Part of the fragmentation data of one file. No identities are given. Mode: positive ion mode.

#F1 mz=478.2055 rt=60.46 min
mz <- c(478.206)
intensity <- c(100)
